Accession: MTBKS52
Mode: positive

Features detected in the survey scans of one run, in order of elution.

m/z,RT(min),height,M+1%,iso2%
447.255,15.19,1.5e1,-,-
623.647,15.19,1.2e1,-,-
100.959,15.20,2.9e1,-,-
580.578,15.20,2.9e1,-,-
575.545,15.20,1.3e1,-,-
541.205,15.20,3.5e1,-,-
520.490,15.20,3.0e1,-,-
618.601,15.20,2.7e1,-,-
548.510,15.20,2.6e1,-,-
635.644,15.20,1.7e1,-,-
579.565,15.20,1.6e1,-,-
577.549,15.20,1.5e1,-,-
102.128,15.20,1.2e1,-,-
524.517,15.21,2.9e1,-,-
512.510,15.21,2.9e1,-,-
540.554,15.21,2.8e1,-,-
620.618,15.21,2.8e1,-,-
588.552,15.21,2.2e1,-,-
650.658,15.21,2.0e1,-,-
109.523,15.21,1.3e1,-,-
645.608,15.21,9.3e0,-,-
110.519,15.22,3.8e1,-,-
246.868,15.22,2.5e1,-,-
554.567,15.22,2.4e1,-,-
122.967,15.22,2.0e1,-,-
178.993,15.22,1.6e1,-,-
594.597,15.23,3.1e1,-,-
156.990,15.23,2.6e1,-,-
560.522,15.23,2.6e1,-,-
128.957,15.23,1.8e1,-,-
272.892,15.23,1.6e1,-,-
178.998,15.23,1.5e1,-,-
101.963,15.23,8.8e0,-,-
110.917,15.23,8.7e0,-,-
510.399,15.24,3.2e1,-,-
550.542,15.24,2.9e1,-,-
608.614,15.24,2.8e1,-,-
559.385,15.24,2.1e1,-,-
689.656,15.24,1.2e1,-,-
213.893,15.24,1.2e1,-,-
539.201,15.25,4.6e1,-,-
576.549,15.25,3.1e1,-,-
117.963,15.25,2.9e1,-,-
111.836,15.25,1.0e1,-,-
169.982,15.25,1.0e1,-,-
101.009,15.26,4.5e1,-,-
534.500,15.26,3.1e1,-,-
313.908,15.26,2.7e1,-,-
498.503,15.26,2.4e1,-,-
596.622,15.26,2.0e1,-,-
300.986,15.26,1.3e1,-,-
662.662,15.26,1.3e1,-,-
391.799,15.26,1.1e1,-,-
928.252,15.26,1.0e1,-,-
522.504,15.26,3.4e1,-,-
580.586,15.26,3.1e1,-,-
496.491,15.26,3.0e1,-,-
582.596,15.26,2.5e1,36,-
602.577,15.26,2.4e1,-,-
111.967,15.26,2.2e1,-,-
282.913,15.26,2.1e1,-,-
289.895,15.26,1.8e1,-,-
621.617,15.26,1.8e1,-,-
688.655,15.26,1.2e1,-,-
494.807,15.27,3.5e1,-,-
562.536,15.27,3.4e1,-,-
124.964,15.27,1.8e1,-,-
575.537,15.27,1.6e1,-,-
224.992,15.27,1.3e1,-,-
436.384,15.27,1.1e1,-,-
271.904,15.27,9.6e0,-,-
114.016,15.28,2.9e1,-,-
526.537,15.28,2.7e1,42,-
646.623,15.28,2.2e1,-,-
535.514,15.28,1.3e1,-,-
102.506,15.28,1.2e1,-,-
306.895,15.28,1.1e1,-,-
522.509,15.29,3.1e1,52,-
167.987,15.29,2.9e1,-,-
568.581,15.29,2.3e1,-,-
109.021,15.29,1.8e1,-,-
101.969,15.29,1.7e1,-,-
128.953,15.29,1.6e1,-,-
533.503,15.29,1.4e1,-,-
576.558,15.30,3.2e1,-,-
111.974,15.30,2.4e1,-,-
540.203,15.30,1.7e1,-,-
113.519,15.30,1.6e1,-,-
715.204,15.30,1.4e1,-,-
505.242,15.31,1.4e1,-,-
609.619,15.31,1.4e1,-,-
513.520,15.31,1.3e1,-,-
453.778,15.31,4.8e1,-,-
140.961,15.31,3.7e1,-,-
245.882,15.31,3.2e1,-,-
616.586,15.31,2.5e1,-,-
142.963,15.31,2.0e1,-,-
125.972,15.31,1.5e1,-,-
586.520,15.31,1.4e1,-,-
562.529,15.32,3.6e1,-,-
